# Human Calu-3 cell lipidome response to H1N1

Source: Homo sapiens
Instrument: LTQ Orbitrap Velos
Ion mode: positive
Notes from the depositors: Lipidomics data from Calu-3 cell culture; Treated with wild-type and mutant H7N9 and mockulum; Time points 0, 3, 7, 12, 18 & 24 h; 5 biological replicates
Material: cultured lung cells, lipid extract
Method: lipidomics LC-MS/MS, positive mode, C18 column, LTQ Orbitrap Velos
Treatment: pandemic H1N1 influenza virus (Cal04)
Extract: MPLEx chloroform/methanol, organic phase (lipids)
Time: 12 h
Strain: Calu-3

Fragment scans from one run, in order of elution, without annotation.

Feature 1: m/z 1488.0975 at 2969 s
strong (>30%): 782.5429 706.5380
medium (5-30%): 796.5752 720.5895 965.6500 783.5997 1429.0903
weak (<5%): 889.6627

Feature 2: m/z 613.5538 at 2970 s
strong (>30%): 269.1494 287.1827
medium (5-30%): 203.2009 309.2439 327.2503 271.1608 253.2633 381.3622 343.2329 171.1097 241.2034 345.2853 185.1412 201.0905 291.2640 183.1524
weak (<5%): 227.1506 173.0893

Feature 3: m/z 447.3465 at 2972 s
strong (>30%): 289.1531 141.0352
medium (5-30%): 307.2241 85.0878 99.1192
weak (<5%): 149.0721

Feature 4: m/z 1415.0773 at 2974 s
strong (>30%): 708.5800 707.6065 706.5816 709.5637
medium (5-30%): 722.6665 721.6123 720.6266 891.7139 1356.0795
weak (<5%): 723.5986 890.6277

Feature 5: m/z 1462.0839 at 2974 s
strong (>30%): 756.5606 706.5674
medium (5-30%): 770.5870 720.6143 939.7300
weak (<5%): 889.5970

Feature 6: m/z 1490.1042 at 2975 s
strong (>30%): 783.5970 782.6373 706.5901 707.5780
medium (5-30%): 784.5812 708.5820 797.6268 721.6180 796.6293 720.5994 1430.1624 966.7362
weak (<5%): 890.6815

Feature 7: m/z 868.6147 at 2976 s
strong (>30%): 685.5199 850.7393 808.4879 809.5930 825.3264 258.1315 781.5640
medium (5-30%): 824.0469 534.3761 796.0024 797.4757 851.5948 566.2677 588.5800 810.4910 840.5607 584.1616 728.6793

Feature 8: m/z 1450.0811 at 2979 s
strong (>30%): 744.5800 706.6398
medium (5-30%): 758.5868 720.5913 927.7682
weak (<5%): 889.6792 1391.2015

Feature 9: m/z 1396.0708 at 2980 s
strong (>30%): 690.5453 706.5367
medium (5-30%): 720.5529 889.5580 704.6853 689.7892
weak (<5%): 873.5166 707.6016

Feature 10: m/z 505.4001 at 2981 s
strong (>30%): 487.4384 283.2465 469.4840 460.4901
medium (5-30%): 477.3690 431.3030 447.5249 221.1422 462.4674 420.3823 417.3028 488.3631 321.2645 352.3208 445.1250 451.8676 297.3432 249.2012

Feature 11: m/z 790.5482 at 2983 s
strong (>30%): 605.5677
medium (5-30%): 183.9874 692.5126 649.5212 604.6002 772.5966 603.5582

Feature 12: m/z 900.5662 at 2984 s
strong (>30%): 640.6187 715.5233 882.7983 706.6393 841.6915
medium (5-30%): 813.4835 283.0858 184.0063 814.6420 882.1907 883.6416 728.3932 618.7382 308.2886 480.5286 685.9293 772.0082 802.6292
